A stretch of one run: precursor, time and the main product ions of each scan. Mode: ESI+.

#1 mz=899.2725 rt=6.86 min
135.0009=175
135.9786=148
184.8951=170
187.9686=153
226.9454=170
244.9623=214
254.8920=183
277.8123=240
288.9079=126
298.9393=188
329.2222=175
374.2910=153
383.1759=153
383.2852=131
384.2249=153
385.1769=999
476.1735=157
507.1452=131
532.0364=131
537.3887=345
538.3921=480
539.4037=157
543.5566=144
545.1307=140
589.3289=135
679.0184=196
704.5525=196
897.6156=183

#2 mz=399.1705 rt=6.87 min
129.9864=596
135.1189=824
135.8858=123
187.9605=666
209.1031=859
226.9525=806
261.2932=719
268.1907=736
273.1711=701
273.3158=719
292.7433=719
297.7293=999
319.8751=210
338.6565=438

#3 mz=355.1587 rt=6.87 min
101.0578=999
123.1134=962
142.9422=851
177.9975=500
266.1282=851
309.3134=833

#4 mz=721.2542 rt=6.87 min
158.9631=613
184.9791=841
207.1048=806
220.9747=824
226.9555=666
263.8603=596
357.1306=456
419.1680=456
475.3184=999
484.0670=561
511.7453=701
518.1586=788
519.3281=736
525.3004=754
537.1122=666
537.3937=490
539.3608=385
539.3932=771
541.3734=508
555.2565=788
608.4504=526
641.4902=403
659.7043=613
691.6534=683
709.8507=683
713.6047=420
719.4650=456
719.5024=490

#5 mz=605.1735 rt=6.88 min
135.0033=133
224.9182=185
246.0320=123
247.0414=140
265.0157=106
287.1549=113
369.2219=127
374.1679=147
393.0963=82
423.2568=130
440.2029=161
455.9631=99
459.3949=96
460.7311=137
482.2777=79
530.6648=103
536.4988=150
537.2228=116
537.2690=92
537.3929=999
538.3968=503
539.3959=168
540.3875=161
565.1205=120
603.3029=99
603.3945=103
603.4337=198
603.4825=89

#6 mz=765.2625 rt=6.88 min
226.9507=398
249.1646=387
249.9151=133
250.1386=336
250.1858=367
251.7434=255
305.3498=204
342.9000=479
364.7990=316
386.9176=500
394.3166=377
426.1074=245
537.2367=245
537.3912=765
537.4039=999
538.3796=969
539.3701=245
540.3921=204
549.2184=357
613.2761=428
637.9011=296
695.4955=296
702.4095=418
719.4650=296
719.5131=204
721.5325=255
730.2891=347
763.5077=296

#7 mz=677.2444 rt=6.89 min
156.9619=363
162.9271=519
165.0680=493
205.0704=480
222.9821=727
249.1888=532
274.2708=454
322.8715=441
331.0991=519
357.8869=428
371.1710=389
399.0734=571
404.2028=506
406.9966=584
441.9333=571
533.6443=428
537.3931=999
538.3828=467
539.3866=519
540.3920=402
593.1229=519
609.4178=389
618.3630=467
641.6211=415
656.3754=415
662.0527=376
675.3878=389
675.4343=441

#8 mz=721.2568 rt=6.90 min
158.9705=796
282.9478=722
292.8863=536
356.7469=536
360.2516=758
366.7021=999
371.0559=684
384.3146=592
387.6735=370
406.3945=426
425.5077=851
526.3089=814
537.3934=407
538.3951=870
549.2930=500
562.3417=740
627.3186=370
633.4399=518
635.3850=610
647.0976=722
672.7731=370
675.4653=796
681.5673=370
686.4393=648
697.3441=574
713.6896=388
718.5309=740
719.5129=610

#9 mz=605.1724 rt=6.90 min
97.0272=164
114.9437=160
120.9872=128
174.1286=177
261.0460=98
270.0190=115
323.8742=88
372.1801=121
404.1868=131
461.7568=118
483.0165=118
498.9051=29
537.3918=999
537.9426=43
538.3955=426
539.1943=43
539.3911=108
540.4058=49
540.7437=62
567.1213=138
602.3486=82
603.3699=88
603.4242=108

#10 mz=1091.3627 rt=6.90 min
133.9830=131
144.9767=138
156.9494=135
175.9507=138
187.8431=164
237.9238=138
239.1196=164
240.9624=260
242.9547=135
251.8981=200
333.1702=141
383.1840=118
409.1419=440
410.1607=122
411.1290=200
411.1554=273
412.1563=122
482.1115=115
533.2628=151
538.4032=135
567.0334=115
568.3506=118
577.3329=999
577.6370=115
578.3306=509
579.3394=690
580.3192=187
1089.6787=118

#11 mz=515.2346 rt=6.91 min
98.0375=58
104.9998=175
106.9947=47
110.1238=48
115.0220=511
116.0224=53
116.9152=53
117.0099=35
120.0221=85
133.0302=156
143.0171=999
144.0205=179
145.0095=105
146.0186=42
158.9605=40
161.0287=89
162.0316=46
169.1925=42
171.0017=44
195.9261=52
229.2007=48
327.1706=42
333.2138=39
349.1641=47
385.1735=44
389.1758=40

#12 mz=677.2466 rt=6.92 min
128.9559=577
164.9709=743
166.0873=384
187.9413=423
217.1071=474
261.0262=397
339.8808=551
347.1402=602
363.0297=474
418.7809=448
423.1503=474
434.2688=500
481.2542=448
481.2619=333
481.2792=615
486.2149=602
506.5941=461
536.2084=448
537.3895=999
538.3920=500
538.4968=691
539.3654=538
540.4156=500
545.9350=397
546.3071=436
605.3614=423
672.0764=359
673.4392=538

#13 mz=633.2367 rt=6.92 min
135.0819=596
160.9390=660
184.8870=741
218.8732=644
270.8143=580
287.8703=516
315.0523=435
318.9040=999
362.9197=467
369.9335=564
376.1377=435
423.1626=532
429.3220=677
461.2694=548
466.7528=693
478.7786=548
508.0959=628
523.6959=516
538.3905=516
544.1182=644
547.3574=660
548.7474=596
551.3567=516
586.6600=532
626.9498=596
629.5439=548
630.5980=467
631.0829=467

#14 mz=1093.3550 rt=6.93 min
115.0931=134
160.9869=134
168.9363=130
222.9495=212
240.9562=485
242.9542=142
329.1356=153
359.3116=153
373.2406=164
377.6639=142
402.3922=130
409.1494=675
409.1896=190
411.1429=336
430.3329=183
479.1357=186
538.3813=142
556.7770=138
560.8702=153
568.1952=142
577.2704=168
577.3320=999
578.1927=130
578.3367=507
579.3300=951
580.3392=380
671.1635=134
689.2006=157

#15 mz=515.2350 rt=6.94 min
94.9681=63
100.8819=38
105.0007=36
107.0010=50
111.1162=37
115.0194=398
116.0255=64
116.9325=43
117.0122=48
119.0210=57
133.0366=56
134.0339=46
143.0164=999
143.0427=59
144.0198=53
145.0141=50
161.0250=150
163.0188=50
201.1564=43
237.0960=50
256.8120=42
266.0993=50
273.1913=50
303.2288=38
387.1804=35
396.1411=46
402.6522=63
513.3680=35

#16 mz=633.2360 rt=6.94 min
158.9582=491
162.9476=644
226.9437=576
234.9922=559
291.8929=559
330.7121=525
371.2174=999
408.1020=559
428.2180=728
432.7645=508
437.2306=610
438.2679=627
466.1258=627
494.2842=610
502.5889=593
513.5484=457
520.4269=610
526.9078=576
537.3979=949
537.4310=491
538.3958=610
561.0736=508
561.6489=610
572.6641=474
586.6463=915
613.5330=576
620.9103=576
631.4061=593

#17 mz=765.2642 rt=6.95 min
158.9582=285
164.9736=417
184.8954=384
226.9467=417
231.1123=417
249.1608=472
250.1735=406
256.2605=593
333.2796=450
334.6872=516
369.2032=428
407.1938=318
409.1722=538
457.2522=527
469.0911=209
494.7047=263
536.5870=220
537.3914=999
538.3958=626
542.6204=198
618.7350=461
633.1503=373
674.2047=318
688.2926=285
762.4445=307
763.1984=340
763.4780=362
763.5165=307

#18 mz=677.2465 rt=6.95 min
142.9424=346
146.9414=287
194.9164=294
209.1062=196
226.1618=268
249.1577=320
268.9672=274
289.0740=235
312.2821=157
337.8515=242
369.2070=196
371.1676=248
372.1805=294
393.3177=242
474.5338=248
497.8393=300
513.3364=150
535.0436=209
537.3900=999
538.3854=496
539.3706=170
540.3695=189
570.3328=215
611.1443=202
674.1426=144
674.4372=248
675.3886=202
675.4416=189

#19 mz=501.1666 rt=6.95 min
117.0897=744
118.9426=489
158.9582=999
189.1769=212
209.0832=595
265.9532=638
306.3246=553
373.0411=616
389.1213=892
406.2025=616
425.0280=659
434.5052=957
467.3512=574
499.3681=616

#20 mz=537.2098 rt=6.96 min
106.9968=581
117.0207=608
144.8259=756
161.0729=540
173.1007=540
216.9840=648
217.9321=554
217.9762=648
229.7828=540
235.0089=999
329.8041=540
339.3199=743
341.4055=594
369.2105=891
371.2134=810
374.3529=635
381.6779=567
381.9619=540
384.6505=540
385.1737=594
428.0983=540
435.3766=635
440.5163=567
474.0871=608
511.4844=554
512.4256=554
512.5248=540
534.3300=621

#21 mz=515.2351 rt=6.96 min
100.9298=37
105.0038=225
115.0209=172
116.0278=73
117.0272=45
133.0318=102
134.0361=36
137.8674=31
142.9637=46
143.0170=999
143.0470=57
144.0177=109
144.8714=30
145.0080=47
161.0255=199
163.0317=56
169.1926=51
193.1226=50
203.1456=47
223.1934=33
242.2506=41
249.1136=69
309.1175=44
347.1997=53
391.3425=38
413.1511=39
413.2725=58
513.3722=34

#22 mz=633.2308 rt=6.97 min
129.9841=685
138.9351=561
148.9384=438
158.9456=411
158.9681=547
184.8875=506
189.9193=493
214.9688=657
226.9464=452
266.7781=342
275.8620=370
306.9413=315
327.2140=520
371.1559=520
389.1447=561
393.2109=466
426.8268=643
438.2343=520
514.1346=561
537.3969=999
552.0863=520
554.8676=137
560.9224=397
564.2930=137
566.4889=137
598.8907=493
629.4294=438

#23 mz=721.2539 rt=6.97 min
107.9687=666
135.0033=999
233.1499=555
259.7545=79
311.2909=476
317.2182=587
350.7486=79
355.1813=317
358.1470=650
363.2840=444
384.0769=729
416.2070=745
435.2271=349
526.1586=491
537.3880=555
538.3862=952
546.7866=254
548.9808=460
589.4355=523
604.5198=349
673.2899=270
685.9550=491
692.6119=602
703.9561=206
715.4138=317
718.5740=397
719.3532=476
719.5240=428

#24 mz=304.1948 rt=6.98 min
125.9631=405
149.0259=252
159.9357=405
162.9450=378
212.2379=999
213.2390=423
293.3328=333

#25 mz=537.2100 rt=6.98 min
111.0404=460
117.0312=460
130.9751=449
156.9392=516
177.1140=673
216.9851=505
217.9959=438
218.9818=449
232.0596=449
245.1738=449
274.2407=617
313.3654=483
344.9774=696
369.2057=976
377.2921=539
386.1735=999
405.2351=550
433.9648=494
443.9809=516
491.3976=438
504.8253=471
507.2475=527
509.0555=516
530.0679=572
531.8290=471
533.4597=449
535.0468=505
535.3922=494

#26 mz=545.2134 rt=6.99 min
146.9168=558
159.0305=454
162.9344=675
182.9353=441
205.2012=739
215.1318=597
233.0065=506
234.9488=480
241.9559=480
246.0097=454
256.7793=428
256.9612=415
259.0391=623
270.1886=739
273.0456=610
280.0522=584
329.1035=532
330.0998=454
331.1195=649
332.1010=480
349.1910=999
403.1345=558
404.1501=571
414.9929=519
457.4424=493
459.3088=480
513.1321=545
542.3361=454

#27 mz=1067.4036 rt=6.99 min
185.8948=157
200.8652=100
328.1897=121
349.8258=103
417.1405=103
424.7109=100
430.9228=132
454.8282=107
484.2544=114
493.2480=121
497.7713=139
537.3931=243
537.4572=107
539.3922=143
542.6791=114
551.4219=185
552.3955=275
552.7306=103
553.2858=150
553.3662=999
554.3741=735
554.4304=132
555.2796=189
555.3702=353
708.7363=125
720.4677=121
797.0811=125
800.6982=107

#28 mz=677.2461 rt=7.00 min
105.0681=487
146.0449=526
158.9552=434
162.9319=473
253.0108=329
254.2089=421
292.8109=407
303.2661=539
320.8613=460
330.1215=592
341.9933=342
369.2212=381
379.9410=434
426.6943=526
436.5351=670
443.0881=552
462.2951=578
479.2836=512
536.9083=565
537.3950=868
538.3922=999
603.3885=368
607.9585=381
636.3325=487
661.3605=368
673.4846=460
674.5025=381
675.4643=500

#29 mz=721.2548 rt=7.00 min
208.0909=672
226.9521=653
266.2933=576
306.3203=769
341.1694=865
346.1613=692
358.9715=384
368.1741=615
379.9565=519
387.7630=999
387.8571=173
399.2000=500
414.1541=692
427.2906=711
440.1311=653
443.7670=884
448.2729=461
472.5403=192
481.8791=749
496.4933=653
537.3905=519
538.3850=634
540.4096=519
595.1352=327
636.2974=327
667.3892=480
671.4562=596
686.4487=538

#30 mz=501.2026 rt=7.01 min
99.8826=939
184.0487=220
209.2006=100
243.1524=200
246.8939=599
251.1969=759
252.7956=879
285.1747=679
290.3537=380
371.1550=479
373.0747=100
400.8360=799
401.8049=100
414.2270=559
424.6781=520
456.7743=479
458.0859=779
458.3282=260
460.2690=700
461.3841=700
480.1331=619
492.5851=579
495.6954=700
497.9934=659
499.5313=999

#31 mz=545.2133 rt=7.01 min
121.0615=555
142.0107=943
148.9599=814
162.9370=666
168.9386=777
180.9407=703
211.1627=906
218.9847=666
219.9961=999
222.9907=629
226.1821=758
232.9519=573
233.0187=610
236.9850=832
243.0003=703
259.0391=703
271.0858=610
275.0719=870
291.8717=573
302.0784=666
330.1220=777
333.1079=851
334.3186=795
343.1389=610
353.9588=629
400.1310=592
480.6522=703
509.1543=610

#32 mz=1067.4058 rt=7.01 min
226.9494=72
252.8683=81
313.1797=79
318.8857=68
333.8639=68
357.8600=63
374.8528=99
389.2498=74
427.1919=63
456.3151=65
458.1664=67
524.8343=76
537.3896=214
539.3997=83
551.3996=117
551.4368=128
552.4290=94
553.3016=103
553.3654=999
554.3770=283
555.2623=133
555.3118=63
555.3554=119
555.4263=85
556.3848=63
557.2881=90
666.9358=63
704.4933=86

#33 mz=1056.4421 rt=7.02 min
537.3937=981
538.3962=999
539.3948=431
540.3950=134

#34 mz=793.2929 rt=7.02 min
220.9654=567
227.1980=552
234.9946=641
252.8810=537
254.7677=358
277.1786=537
309.1903=447
366.1948=880
435.2843=388
450.2979=701
493.1463=552
522.1703=403
531.1866=582
534.8856=552
535.8665=686
537.3966=999
538.3889=552
542.4473=850
563.1954=537
565.3939=522
565.7347=403
589.0960=447
590.1012=403
591.3444=373
609.2941=462
711.3721=418
731.4069=522
790.3519=761

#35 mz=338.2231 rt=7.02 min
108.0367=340
111.0718=191
144.9621=227
152.1075=156
184.1000=298
194.0803=290
195.0909=227
197.1004=92
198.2252=184
199.1061=262
211.0672=227
222.1564=276
224.1254=999
225.1297=369
234.9946=241
247.1974=99
253.0045=220
287.0330=35
310.3147=156
336.1334=170

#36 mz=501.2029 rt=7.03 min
142.1555=799
184.8935=617
243.1246=999
295.1315=436
304.9218=472
344.1243=908
350.2357=527
371.1438=527
399.1048=236
441.7739=600
499.2737=727

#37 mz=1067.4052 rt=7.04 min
157.0964=71
185.8922=92
198.7637=77
274.9203=128
387.6927=73
497.3011=82
513.1009=80
537.3846=114
537.4437=84
538.3991=122
540.0677=86
540.4053=80
546.5950=77
551.4071=192
552.4222=116
553.3700=999
553.4685=82
553.8171=86
554.3712=216
555.1011=75
555.2700=108
555.3629=302
555.8704=114
556.3527=143
557.9616=86
584.7424=80
708.7315=77
809.5707=82

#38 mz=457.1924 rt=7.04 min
149.0232=387
240.9571=530
261.1317=999
329.2977=367
371.1668=673
384.3377=428
404.2664=755
436.4938=449
439.1799=306

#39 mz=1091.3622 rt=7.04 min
134.1304=148
147.1728=141
197.0809=164
202.8277=121
216.9193=168
231.9446=124
240.9262=178
240.9607=382
241.9715=191
242.9426=205
242.9746=141
323.1973=137
336.1154=117
367.0563=124
384.1894=117
409.1460=412
410.1583=141
411.1458=469
412.1566=245
532.4171=124
537.3943=121
539.3694=151
577.3326=929
577.4595=121
578.3306=325
579.3334=999
580.3328=184
610.4987=174

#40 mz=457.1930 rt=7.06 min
184.8869=999
204.0159=285
231.0241=689
253.8094=262
263.1816=476
340.3467=951
345.1774=928
413.2517=713
438.3296=784
453.9929=333
455.0749=309

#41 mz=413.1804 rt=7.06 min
147.1583=659
264.9928=659
288.7792=999
301.1662=638
329.1100=701
391.1176=829

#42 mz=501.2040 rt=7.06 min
142.9421=891
164.9823=109
172.9905=564
197.9215=109
219.0173=891
225.1419=651
261.1385=760
283.2691=912
333.2318=608
341.2469=955
392.1180=543
481.2293=999
483.3049=717
501.2057=868

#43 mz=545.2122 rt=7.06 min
97.0624=462
113.1032=462
136.8316=537
169.0500=462
178.1274=500
180.9489=449
190.9545=512
219.0056=562
220.0052=562
231.0003=524
232.0659=599
234.9521=999
236.9821=749
238.2646=462
247.0033=500
275.0425=462
311.2483=487
324.7700=537
329.1177=674
331.1085=674
332.1209=474
333.0974=712
395.2376=599
402.1364=487
403.1532=624
500.6044=512
510.1568=612
541.4238=549

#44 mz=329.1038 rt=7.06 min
98.9777=558
112.9914=315
130.9410=326
131.0025=589
134.9397=463
146.9314=326
153.0148=347
160.9590=315
162.9333=999
163.9600=358
170.9756=315
174.9436=463
176.9738=526
178.9465=473
180.9389=326
182.9447=736
190.9745=368
197.0698=431
202.9667=389
209.2440=389
216.9838=463
218.8791=379
220.9834=473
223.1425=452
247.0975=442
257.0954=494
275.0524=368
301.1454=379

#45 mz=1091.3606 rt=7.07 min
111.9736=117
224.9449=97
240.9568=326
241.9607=139
242.9607=304
291.8821=95
310.9149=112
341.3940=100
348.0936=107
369.8873=114
409.1409=141
410.1482=148
411.1430=102
412.1438=95
437.3884=109
438.2962=100
525.5692=100
527.5969=92
539.3881=122
577.3314=999
577.4453=119
578.3411=226
578.3895=97
579.3350=411
580.3386=238
581.3545=95
925.9783=139
1046.4774=109

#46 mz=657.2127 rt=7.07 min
111.0468=210
128.9536=274
142.9730=312
149.0597=331
158.9629=312
159.0733=210
159.0909=248
161.0803=255
164.1155=274
219.1720=248
227.9608=356
267.1234=999
274.9500=293
302.1341=299
311.2799=242
320.8616=305
323.1844=579
324.1840=280
379.2395=216
386.1308=210
406.1415=280
415.1872=433
443.1472=274
537.3859=261
549.3113=229
589.4171=331
590.4161=242
601.3766=267

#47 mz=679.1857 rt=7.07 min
133.0929=479
143.1277=506
165.0577=466
200.8569=466
221.0041=546
228.0871=546
236.9485=626
270.9746=546
321.8570=453
369.2139=466
370.1285=493
371.1592=479
457.2768=306
488.4290=200
537.2547=360
537.3869=999
538.3949=426
539.3948=772
540.3916=453
540.5443=546
542.3829=386
587.1562=572
666.6743=559
675.4701=386
677.3387=320
677.3872=479
677.4268=413
677.4761=706

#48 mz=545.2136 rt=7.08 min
104.9989=435
116.9237=494
143.0111=552
145.0174=623
150.0991=470
156.9394=470
160.9262=681
162.9358=705
164.9555=623
167.0119=447
180.9462=470
185.0439=435
190.9215=999
190.9628=529
216.9926=435
218.9834=564
222.9493=470
227.9699=611
236.9569=482
249.9622=623
251.0458=587
287.1446=447
310.1433=494
329.1065=917
332.1191=470
404.1346=846
420.1870=552
533.8878=447

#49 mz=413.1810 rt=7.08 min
121.8337=653
171.0094=769
223.1064=596
235.0101=999
370.2243=634
371.1554=519
372.1761=692

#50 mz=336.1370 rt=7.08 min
109.0975=135
110.0549=88
111.0782=80
122.0974=78
123.0714=96
127.0060=86
129.9863=93
130.8978=96
131.8285=119
136.1108=88
142.1200=127
150.0925=99
151.0951=122
152.1052=117
154.0925=109
166.8756=106
174.1311=93
178.1232=132
184.9356=62
194.0797=109
195.0928=226
198.9771=88
209.1116=112
224.0056=93
224.0503=60
224.1260=999
225.1278=252
240.2595=78

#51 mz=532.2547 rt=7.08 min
115.0191=486
116.0218=394
120.0324=513
143.0150=999
144.0177=504
145.0133=477
166.0693=302
180.9810=385
203.1822=247
216.9772=284
229.0620=339
237.1354=284
242.8424=321
243.9322=302
245.1242=247
253.2549=238
255.1239=330
332.1718=486
357.1378=348
377.2075=284
385.1655=257
403.1744=229
405.1875=247
423.2115=229
430.1669=229
445.2487=394
484.1761=192
529.3936=568

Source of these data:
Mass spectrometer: maXis
Run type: standard
Method: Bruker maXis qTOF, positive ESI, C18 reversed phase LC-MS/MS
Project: NIH Natural Products Library
MassIVE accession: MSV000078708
